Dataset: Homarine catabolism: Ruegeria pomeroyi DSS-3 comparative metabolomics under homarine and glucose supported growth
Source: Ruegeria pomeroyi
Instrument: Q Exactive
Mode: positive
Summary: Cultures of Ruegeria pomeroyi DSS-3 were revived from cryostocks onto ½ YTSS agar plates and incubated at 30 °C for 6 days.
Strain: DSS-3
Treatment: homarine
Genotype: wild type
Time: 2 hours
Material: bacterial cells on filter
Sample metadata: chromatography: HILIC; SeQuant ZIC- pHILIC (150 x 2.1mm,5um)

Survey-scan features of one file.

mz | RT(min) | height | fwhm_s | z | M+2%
244.0332 | 18.47 | 1.8e4 | 18 | - | -
150.1027 | 18.47 | 1.6e4 | 24 | - | -
100.0762 | 18.49 | 1.3e5 | 119 | - | -
165.0305 | 18.50 | 1.6e4 | 89 | - | -
141.0005 | 18.52 | 8.6e4 | 165 | - | -
112.0622 | 18.52 | 4.1e4 | 20 | - | -
286.2489 | 18.52 | 2.9e4 | 210 | - | -
122.5474 | 18.53 | 4.1e4 | 6 | - | -
259.1476 | 18.53 | 1.8e4 | 62 | - | -
239.0215 | 18.53 | 1.7e4 | 118 | - | -
148.0609 | 18.55 | 2.6e4 | 54 | - | -
174.1126 | 18.55 | 1.6e4 | 21 | - | -
269.1253 | 18.58 | 1.9e5 | 53 | - | -
120.0908 | 18.64 | 2.0e4 | 82 | - | -
328.9779 | 18.64 | 1.8e4 | 74 | - | -
61.0616 | 18.66 | 2.8e4 | 12 | - | -
179.0541 | 18.68 | 1.8e4 | 44 | - | -
441.9016 | 18.72 | 2.0e4 | 19 | - | -
95.0497 | 18.79 | 5.4e4 | 43 | - | -
95.0444 | 18.79 | 3.1e4 | 22 | - | -
186.1854 | 18.79 | 1.6e4 | 43 | - | -
270.1286 | 18.80 | 2.0e4 | 46 | - | -
108.0578 | 18.82 | 1.6e4 | 30 | - | -
216.0953 | 18.85 | 2.0e4 | 41 | - | -
218.8957 | 18.85 | 1.7e4 | 39 | - | -
95.0690 | 18.88 | 8.4e4 | 21 | - | -
396.9161 | 18.88 | 2.4e4 | 30 | - | -
130.9667 | 18.90 | 1.9e4 | 17 | - | -
119.0835 | 18.93 | 1.8e4 | 95 | - | -
124.0759 | 18.99 | 3.0e4 | 70 | - | -
97.0765 | 19.01 | 1.6e5 | 4 | - | -
111.0921 | 19.01 | 1.4e5 | 5 | - | -
179.0353 | 19.01 | 1.4e5 | 4 | - | -
103.0870 | 19.01 | 9.9e4 | 4 | - | -
140.0819 | 19.01 | 8.4e4 | 9 | - | -
162.0088 | 19.01 | 7.3e4 | 28 | - | -
117.0662 | 19.01 | 6.9e4 | 5 | - | -
115.0869 | 19.01 | 6.8e4 | 4 | - | -
127.0868 | 19.01 | 6.1e4 | 4 | - | -
112.0873 | 19.01 | 6.0e4 | 4 | - | -
126.0664 | 19.01 | 5.9e4 | 10 | - | -
117.1025 | 19.01 | 5.7e4 | 5 | - | -
85.0766 | 19.01 | 5.6e4 | 5 | - | -
124.0871 | 19.01 | 5.5e4 | 5 | - | -
114.0665 | 19.01 | 5.4e4 | 4 | - | -
100.0510 | 19.01 | 5.4e4 | 4 | - | -
109.0764 | 19.01 | 5.2e4 | 5 | - | -
113.1077 | 19.01 | 4.3e4 | 4 | - | -
99.0921 | 19.01 | 3.7e4 | 4 | - | -
100.0874 | 19.01 | 3.5e4 | 7 | - | -
128.0820 | 19.01 | 3.3e4 | 6 | - | -
136.0870 | 19.01 | 3.2e4 | 5 | - | -
141.0659 | 19.01 | 3.2e4 | 6 | - | -
89.0352 | 19.01 | 3.0e4 | 13 | - | -
150.1026 | 19.01 | 2.5e4 | 6 | - | -
170.0271 | 19.01 | 2.5e4 | 11 | - | -
420.3319 | 19.01 | 2.3e4 | 49 | - | -
85.0403 | 19.01 | 2.3e4 | 7 | - | -
147.9837 | 19.01 | 2.2e4 | 31 | - | -
103.9561 | 19.01 | 2.1e4 | 9 | - | -
151.0968 | 19.01 | 2.0e4 | 41 | - | -
336.3261 | 19.01 | 1.9e4 | 25 | - | -
161.0924 | 19.01 | 1.8e4 | 27 | - | -
139.0867 | 19.01 | 1.8e4 | 9 | - | -
125.1075 | 19.01 | 1.8e4 | 32 | - | -
133.0609 | 19.01 | 1.7e4 | 36 | - | -
137.0711 | 19.01 | 1.7e4 | 60 | - | -
108.0569 | 19.01 | 1.6e4 | 16 | - | -
92.0375 | 19.07 | 1.9e5 | 29 | - | -
391.9606 | 19.18 | 2.7e4 | 66 | - | -
94.5474 | 19.18 | 2.0e4 | 52 | - | -
95.0497 | 19.21 | 5.0e4 | 19 | - | -
183.1017 | 19.21 | 1.6e4 | 142 | - | -
101.1078 | 19.28 | 3.0e4 | 112 | - | -
221.0711 | 19.28 | 1.6e4 | 53 | - | -
164.1364 | 19.39 | 1.7e4 | 14 | - | -
101.0714 | 19.44 | 1.4e5 | 28 | - | -
95.0497 | 19.44 | 6.4e4 | 22 | - | -
87.0923 | 19.44 | 5.0e4 | 7 | - | -
117.1026 | 19.44 | 1.7e4 | 37 | - | -
147.1129 | 19.45 | 3.7e4 | 28 | - | -
84.0814 | 19.45 | 1.6e4 | 47 | - | -
304.9914 | 19.55 | 2.0e4 | 31 | - | -
122.0066 | 19.63 | 1.9e5 | 95 | - | -
130.0865 | 19.63 | 3.8e4 | 41 | - | -
108.0578 | 19.67 | 2.0e4 | 41 | - | -
303.9579 | 19.74 | 1.7e4 | 103 | - | -
322.9102 | 19.82 | 2.0e4 | 52 | - | -
101.0714 | 20.05 | 1.7e5 | 38 | - | -
154.9479 | 20.05 | 1.8e4 | 225 | - | -
169.0861 | 20.07 | 1.7e4 | 27 | - | -
341.9422 | 20.10 | 2.0e4 | 73 | - | -
95.0497 | 20.13 | 6.3e4 | 23 | - | -
167.0473 | 20.13 | 2.9e4 | 94 | - | -
202.9176 | 20.26 | 2.3e4 | 39 | - | -
95.0497 | 20.28 | 6.5e4 | 17 | - | -
216.0955 | 20.39 | 2.0e4 | 16 | - | -
138.1052 | 20.42 | 2.0e4 | 7 | - | -
177.0547 | 20.43 | 1.2e5 | 775 | - | -
226.1802 | 20.43 | 2.7e4 | 175 | - | -
72.0451 | 20.43 | 1.6e4 | 105 | - | -
222.0574 | 20.45 | 1.7e4 | 14 | - | -
87.0923 | 20.46 | 1.8e4 | 13 | - | -
222.0244 | 20.46 | 1.6e4 | 15 | - | -
112.0622 | 20.48 | 4.7e4 | 14 | - | -
138.1054 | 20.50 | 4.1e4 | 18 | - | -
247.0893 | 20.50 | 3.2e4 | 23 | - | -
187.9450 | 20.50 | 1.8e4 | 16 | - | -
221.0711 | 20.51 | 2.0e4 | 19 | - | -
119.0833 | 20.51 | 1.7e4 | 10 | - | -
229.1172 | 20.53 | 2.5e4 | 19 | - | -
187.1317 | 20.53 | 1.9e4 | 31 | - | -
138.0914 | 20.54 | 6.3e4 | 314 | - | -
248.1233 | 20.56 | 4.5e4 | 22 | - | -
200.0882 | 20.56 | 2.7e4 | 16 | - | -
264.1007 | 20.56 | 2.1e4 | 25 | - | -
151.0968 | 20.56 | 1.6e4 | 28 | - | -
207.1093 | 20.57 | 8.0e4 | 26 | - | -
184.1301 | 20.57 | 6.1e4 | 30 | - | -
229.0912 | 20.57 | 2.3e4 | 28 | - | -
114.0553 | 20.59 | 1.6e4 | 31 | - | -
94.0456 | 20.61 | 1.8e5 | 269 | - | -
122.0847 | 20.61 | 2.1e4 | 31 | - | -
219.0476 | 20.61 | 1.7e4 | 6 | - | -
223.0966 | 20.62 | 1.1e5 | 613 | - | -
167.1037 | 20.62 | 3.3e4 | 20 | - | -
304.9915 | 20.62 | 2.1e4 | 6 | - | -
128.1072 | 20.64 | 1.8e4 | 22 | - | -
103.0870 | 20.70 | 5.8e4 | 9 | - | -
195.1226 | 20.70 | 2.0e4 | 78 | - | -
168.0439 | 20.70 | 2.0e4 | 99 | - | -
60.0674 | 20.72 | 4.3e4 | 119 | - | -
234.1338 | 20.75 | 1.9e4 | 90 | - | -
127.0504 | 20.76 | 1.7e4 | 92 | - | -
85.0515 | 20.94 | 5.3e4 | 14 | - | -
125.0824 | 20.94 | 4.8e4 | 84 | - | -
137.0711 | 20.94 | 3.2e4 | 32 | - | -
179.0541 | 20.94 | 2.3e4 | 12 | - | -
117.1026 | 20.94 | 1.8e4 | 32 | - | -
144.1384 | 20.94 | 1.8e4 | 77 | - | -
122.0603 | 20.94 | 1.6e4 | 53 | - | -
112.0622 | 20.95 | 1.6e5 | 12 | - | -
75.0560 | 20.95 | 1.5e5 | 193 | - | -
95.0609 | 20.95 | 1.2e5 | 15 | - | -
70.0659 | 20.95 | 1.0e5 | 18 | - | -
96.0450 | 20.95 | 8.2e4 | 19 | - | -
212.0742 | 20.95 | 7.7e4 | 23 | - | -
96.0562 | 20.95 | 6.0e4 | 12 | - | -
97.0402 | 20.95 | 5.7e4 | 25 | - | -
120.0559 | 20.95 | 5.0e4 | 10 | - | -
69.0455 | 20.95 | 3.9e4 | 19 | - | -
226.0534 | 20.95 | 3.6e4 | 16 | - | -
113.0462 | 20.95 | 3.2e4 | 26 | - | -
252.0457 | 20.95 | 2.8e4 | 17 | - | -
107.0608 | 20.95 | 2.4e4 | 22 | - | -
159.0225 | 20.95 | 2.4e4 | 15 | - | -
218.8957 | 20.95 | 2.2e4 | 132 | - | -
137.0572 | 20.95 | 2.1e4 | 10 | - | -
334.0898 | 20.95 | 2.1e4 | 38 | - | -
97.0514 | 20.95 | 2.0e4 | 8 | - | -
70.0407 | 20.95 | 2.0e4 | 24 | - | -
317.0782 | 20.95 | 2.0e4 | 24 | - | -
199.0537 | 20.95 | 1.9e4 | 7 | - | -
126.1029 | 20.95 | 1.6e4 | 36 | - | -
141.0005 | 20.97 | 1.5e5 | 52 | - | -
272.1428 | 20.97 | 6.6e4 | 28 | - | -
210.0585 | 20.97 | 3.5e4 | 26 | - | -
198.1854 | 20.97 | 2.8e4 | 68 | - | -
170.0272 | 20.97 | 2.1e4 | 48 | - | -
199.1694 | 20.97 | 1.9e4 | 138 | - | -
106.0656 | 20.97 | 1.8e4 | 9 | - | -
118.1229 | 20.98 | 4.9e4 | 173 | - | -
127.0729 | 20.98 | 2.5e4 | 28 | - | -
99.0922 | 20.98 | 1.9e4 | 91 | - | -
259.1477 | 21.01 | 2.6e4 | 22 | - | -
216.0954 | 21.05 | 2.8e4 | 17 | - | -
277.0982 | 21.05 | 2.0e4 | 35 | - | -
224.0999 | 21.05 | 1.9e4 | 31 | - | -
492.3237 | 21.05 | 1.6e4 | 7 | - | -
318.1122 | 21.08 | 3.7e4 | 42 | - | -
274.2741 | 21.08 | 1.9e4 | 35 | - | -
108.0561 | 21.08 | 1.8e4 | 26 | - | -
139.0755 | 21.08 | 1.7e4 | 16 | - | -
198.0091 | 21.09 | 2.8e4 | 37 | - | -
150.0915 | 21.11 | 1.9e4 | 103 | - | -
186.1854 | 21.12 | 2.1e4 | 40 | - | -
343.2956 | 21.12 | 1.7e4 | 85 | - | -
95.0497 | 21.14 | 9.2e4 | 49 | - | -
199.1806 | 21.15 | 2.2e4 | 65 | - | -
142.1228 | 21.17 | 2.1e4 | 16 | - | -
200.0425 | 21.17 | 1.9e4 | 40 | - | -
297.9602 | 21.17 | 1.8e4 | 27 | - | -
101.0351 | 21.23 | 1.9e4 | 68 | - | -
536.1652 | 21.25 | 1.8e4 | 42 | - | -
123.0074 | 21.30 | 3.7e4 | 202 | - | -
154.0863 | 21.30 | 2.0e4 | 49 | - | -
83.0153 | 21.31 | 1.8e4 | 48 | - | -
156.1021 | 21.31 | 1.6e4 | 39 | - | -
95.0497 | 21.33 | 7.8e4 | 11 | - | -
164.0336 | 21.33 | 1.6e4 | 10 | - | -
345.9161 | 21.36 | 1.6e4 | 16 | - | -
259.9164 | 21.39 | 2.0e4 | 45 | - | -
199.9497 | 21.39 | 2.0e4 | 50 | - | -
87.0559 | 21.42 | 6.9e4 | 233 | - | -
91.0508 | 21.44 | 4.3e4 | 93 | - | -
140.0819 | 21.45 | 5.1e4 | 14 | - | -
181.9390 | 21.45 | 4.2e4 | 42 | - | -
222.9656 | 21.47 | 3.0e4 | 35 | - | -
242.9996 | 21.48 | 1.6e4 | 6 | - | -
92.0375 | 21.56 | 1.5e5 | 80 | - | -
141.0140 | 21.63 | 1.8e4 | 21 | - | -
140.0819 | 21.66 | 4.7e4 | 10 | - | -
150.1027 | 21.70 | 1.8e4 | 79 | - | -
185.9407 | 21.74 | 1.9e4 | 38 | - | -
152.0361 | 21.75 | 1.7e4 | 22 | - | -
149.0598 | 21.77 | 1.8e4 | 332 | - | -
95.0497 | 21.78 | 8.3e4 | 36 | - | -
200.0424 | 21.83 | 1.8e4 | 23 | - | -
183.0814 | 21.83 | 1.7e4 | 7 | - | -
87.0923 | 21.85 | 1.8e4 | 48 | - | -
163.0329 | 21.93 | 1.1e5 | 439 | - | -
151.0968 | 21.93 | 1.6e4 | 6 | - | -
256.1010 | 21.96 | 1.4e5 | 38 | - | -
186.9441 | 21.96 | 1.2e5 | 237 | 1 | -
202.9223 | 21.96 | 6.4e4 | 181 | - | -
142.1228 | 21.96 | 1.7e4 | 52 | - | -
234.1337 | 21.97 | 1.6e4 | 37 | - | -
318.1122 | 21.99 | 2.8e4 | 28 | - | -
303.9586 | 21.99 | 1.8e4 | 18 | - | -
178.9031 | 22.02 | 2.0e4 | 135 | - | -
119.0832 | 22.04 | 1.8e4 | 32 | - | -
203.9559 | 22.05 | 7.9e4 | 248 | - | -
261.9463 | 22.08 | 5.8e4 | 184 | - | -
136.9464 | 22.15 | 2.0e4 | 75 | - | -
95.0497 | 22.16 | 8.0e4 | 19 | - | -
124.0589 | 22.16 | 6.2e4 | 32 | - | -
101.0714 | 22.18 | 1.9e5 | 118 | 1 | -
536.1656 | 22.18 | 1.7e4 | 44 | - | -
178.0581 | 22.19 | 1.8e4 | 45 | - | -
179.0541 | 22.19 | 1.7e4 | 25 | - | -
175.1230 | 22.19 | 1.7e4 | 62 | - | -
160.0969 | 22.22 | 1.7e4 | 26 | - | -
164.0336 | 22.26 | 1.9e4 | 79 | - | -
112.1125 | 22.27 | 5.2e4 | 373 | - | -
74.0608 | 22.29 | 1.3e5 | 346 | - | -
83.0152 | 22.30 | 1.9e4 | 14 | - | -
150.0268 | 22.35 | 3.9e4 | 136 | - | -
60.0674 | 22.37 | 4.3e4 | 109 | - | -
87.0923 | 22.37 | 1.7e4 | 64 | - | -
183.1017 | 22.37 | 1.7e4 | 37 | - | -
94.0456 | 22.38 | 1.7e5 | 59 | - | -
224.0998 | 22.44 | 2.2e4 | 61 | - | -
120.9725 | 22.48 | 1.3e5 | 96 | - | -
88.0512 | 22.48 | 3.2e4 | 206 | - | -
375.9377 | 22.48 | 1.7e4 | 76 | - | -
202.9176 | 22.51 | 2.4e4 | 20 | - | -
268.8934 | 22.51 | 1.9e4 | 108 | - | -
400.8874 | 22.52 | 1.6e4 | 24 | - | -
229.0724 | 22.57 | 1.7e4 | 12 | - | -
168.9461 | 22.60 | 2.0e4 | 26 | - | -
130.9667 | 22.63 | 1.7e4 | 131 | - | -
226.9366 | 22.71 | 2.8e4 | 120 | - | -
156.1020 | 22.79 | 1.6e4 | 84 | - | -
72.0451 | 22.81 | 1.8e4 | 32 | - | -
289.9583 | 22.84 | 1.7e4 | 45 | - | -
256.9835 | 22.84 | 1.7e4 | 43 | - | -
85.0767 | 22.85 | 8.8e4 | 9 | - | -
103.0871 | 22.85 | 5.9e4 | 8 | - | -
126.1028 | 22.85 | 1.7e4 | 15 | - | -
297.9601 | 22.87 | 2.9e4 | 23 | - | -
221.0172 | 22.88 | 3.9e4 | 118 | - | -
122.9701 | 22.88 | 2.3e4 | 83 | - | -
77.0394 | 22.88 | 1.7e4 | 18 | - | -
167.0679 | 22.90 | 4.0e4 | 64 | - | -
221.0710 | 22.90 | 2.4e4 | 27 | - | -
274.9942 | 22.90 | 1.7e4 | 31 | - | -
222.0243 | 22.92 | 1.8e4 | 32 | - | -
187.9781 | 22.98 | 2.1e4 | 72 | - | -
208.0395 | 22.98 | 1.9e4 | 110 | - | -
165.0305 | 22.98 | 1.8e4 | 176 | - | -
259.1475 | 22.99 | 1.7e4 | 11 | - | -
236.8975 | 23.01 | 1.9e4 | 59 | - | -
164.1071 | 23.01 | 1.7e4 | 13 | - | -
75.0560 | 23.02 | 1.7e5 | 105 | - | -
120.9725 | 23.02 | 1.2e5 | 55 | - | -
95.0497 | 23.02 | 1.2e5 | 40 | - | -
283.9539 | 23.04 | 2.5e4 | 25 | - | -
96.9578 | 23.06 | 8.1e4 | 153 | - | -
183.0285 | 23.06 | 5.7e4 | 94 | - | -
237.0011 | 23.06 | 5.6e4 | 56 | - | -
167.0471 | 23.06 | 3.0e4 | 77 | - | -
121.9733 | 23.06 | 2.1e4 | 15 | - | -
327.9437 | 23.06 | 2.0e4 | 46 | - | -
100.0248 | 23.07 | 1.6e5 | 19 | - | -
239.0214 | 23.07 | 3.9e4 | 45 | - | -
199.9963 | 23.07 | 2.9e4 | 29 | - | -
244.9345 | 23.07 | 2.5e4 | 100 | - | -
450.9070 | 23.07 | 1.6e4 | 7 | - | -
87.0559 | 23.09 | 8.0e4 | 71 | - | -
223.9867 | 23.09 | 3.5e4 | 111 | - | -
267.9766 | 23.09 | 2.9e4 | 49 | - | -
241.0188 | 23.09 | 2.0e4 | 27 | - | -
406.9172 | 23.09 | 1.6e4 | 13 | - | -
95.0497 | 23.10 | 1.4e5 | 5 | - | -
288.9244 | 23.10 | 1.9e4 | 27 | - | -
178.9628 | 23.10 | 1.6e4 | 47 | - | -
165.0708 | 23.12 | 1.2e5 | 189 | - | -
219.9893 | 23.12 | 6.0e4 | 133 | 1 | 32
223.0210 | 23.13 | 2.3e4 | 51 | - | -
344.9555 | 23.13 | 1.9e4 | 53 | - | -
254.9658 | 23.13 | 1.7e4 | 28 | - | -
196.9749 | 23.15 | 2.0e4 | 51 | - | -
182.0313 | 23.16 | 5.6e4 | 53 | - | -
232.9838 | 23.16 | 2.3e4 | 66 | - | -
259.9633 | 23.16 | 2.3e4 | 45 | - | -
140.0170 | 23.16 | 2.1e4 | 12 | - | -
192.0619 | 23.18 | 4.3e4 | 66 | - | -
269.0106 | 23.18 | 4.2e4 | 32 | - | -
304.9369 | 23.18 | 4.2e4 | 75 | - | -
238.9883 | 23.18 | 2.4e4 | 44 | - | -
362.9274 | 23.18 | 1.8e4 | 37 | - | -
237.9874 | 23.20 | 6.9e4 | 47 | - | -
221.0234 | 23.20 | 6.5e4 | 67 | - | -
212.9861 | 23.20 | 5.0e4 | 94 | - | -
198.0088 | 23.20 | 4.6e4 | 24 | - | -
219.9833 | 23.20 | 2.3e4 | 81 | - | -
311.9662 | 23.20 | 1.9e4 | 73 | - | -
222.0243 | 23.20 | 1.8e4 | 25 | - | -
346.9501 | 23.20 | 1.8e4 | 27 | - | -
130.9667 | 23.20 | 1.6e4 | 15 | - | -
195.9745 | 23.21 | 1.3e5 | 144 | - | -
199.0416 | 23.21 | 1.1e5 | 127 | - | -
313.0003 | 23.21 | 7.2e4 | 103 | - | -
199.0060 | 23.21 | 4.8e4 | 55 | - | -
114.5587 | 23.21 | 2.3e4 | 72 | - | -
255.9625 | 23.21 | 1.8e4 | 19 | - | -
215.9735 | 23.21 | 1.6e4 | 44 | - | -
300.9657 | 23.23 | 1.6e4 | 27 | - | -
239.9849 | 23.24 | 2.6e4 | 79 | - | -
390.9398 | 23.24 | 1.9e4 | 60 | - | -
244.0332 | 23.24 | 1.6e4 | 77 | - | -
124.0041 | 23.26 | 4.0e4 | 240 | - | -
215.0190 | 23.26 | 2.2e4 | 42 | - | -
207.0728 | 23.26 | 2.0e4 | 63 | - | -
305.9357 | 23.26 | 1.9e4 | 66 | - | -
94.5472 | 23.26 | 1.8e4 | 12 | - | -
276.9748 | 23.28 | 1.8e4 | 51 | - | -
231.9830 | 23.29 | 7.1e4 | 91 | - | -
156.9828 | 23.29 | 2.0e4 | 23 | - | -
166.0463 | 23.31 | 1.8e5 | 132 | - | -
345.9159 | 23.31 | 1.9e4 | 46 | - | -
168.0438 | 23.34 | 3.5e4 | 52 | - | -
217.9502 | 23.34 | 3.1e4 | 66 | - | -
233.9805 | 23.34 | 2.2e4 | 58 | - | -
314.0016 | 23.35 | 2.2e4 | 43 | - | -
270.1481 | 23.35 | 1.8e4 | 10 | - | -
218.9843 | 23.38 | 3.5e4 | 87 | - | -
124.0374 | 23.38 | 2.3e4 | 71 | - | -
145.9344 | 23.38 | 1.6e4 | 58 | - | -
127.0750 | 23.40 | 1.7e4 | 31 | - | -
186.9610 | 23.42 | 1.8e4 | 31 | - | -
314.9978 | 23.43 | 2.8e4 | 38 | - | -
325.9604 | 23.43 | 2.1e4 | 29 | - | -
141.0140 | 23.43 | 1.9e4 | 53 | - | -
227.0182 | 23.43 | 1.9e4 | 113 | - | -
155.0929 | 23.43 | 1.7e4 | 6 | - | -
226.0215 | 23.45 | 1.9e4 | 50 | - | -
274.9860 | 23.45 | 1.8e4 | 32 | - | -
236.8975 | 23.45 | 1.8e4 | 27 | - | -
154.0612 | 23.45 | 1.8e4 | 13 | - | -
233.9677 | 23.46 | 2.0e4 | 54 | - | -
304.2482 | 23.48 | 2.1e4 | 39 | - | -
182.0237 | 23.51 | 9.2e4 | 95 | - | -
92.0375 | 23.54 | 3.5e4 | 18 | - | -
260.9975 | 23.54 | 2.3e4 | 47 | - | -
325.9606 | 23.56 | 2.2e4 | 14 | - | -
226.7411 | 23.56 | 2.0e4 | 110 | - | -
274.9942 | 23.57 | 1.8e4 | 25 | - | -
181.9390 | 23.59 | 4.5e4 | 27 | - | -
112.0621 | 23.59 | 4.4e4 | 12 | - | -
199.9496 | 23.59 | 2.9e4 | 32 | - | -
150.0663 | 23.59 | 2.1e4 | 36 | - | -
61.0502 | 23.59 | 1.7e4 | 17 | - | -
163.0755 | 23.59 | 1.6e4 | 17 | - | -
212.9385 | 23.60 | 2.1e4 | 36 | - | -
105.0428 | 23.62 | 2.6e4 | 12 | - | -
183.9394 | 23.62 | 2.3e4 | 29 | - | -
139.0867 | 23.62 | 2.1e4 | 33 | - | -
236.9534 | 23.62 | 2.0e4 | 11 | - | -
107.0608 | 23.62 | 1.8e4 | 8 | - | -
121.1015 | 23.62 | 1.6e4 | 13 | - | -
185.9406 | 23.63 | 1.9e4 | 26 | - | -
127.0499 | 23.66 | 2.3e4 | 20 | - | -
179.0353 | 23.66 | 2.0e4 | 18 | - | -
150.1026 | 23.66 | 1.9e4 | 8 | - | -
144.0656 | 23.66 | 1.7e4 | 7 | - | -
197.0167 | 23.68 | 6.6e4 | 137 | - | -
158.1177 | 23.68 | 2.0e4 | 39 | - | -
157.0861 | 23.68 | 1.8e4 | 9 | - | -
60.0673 | 23.70 | 2.8e4 | 16 | - | -
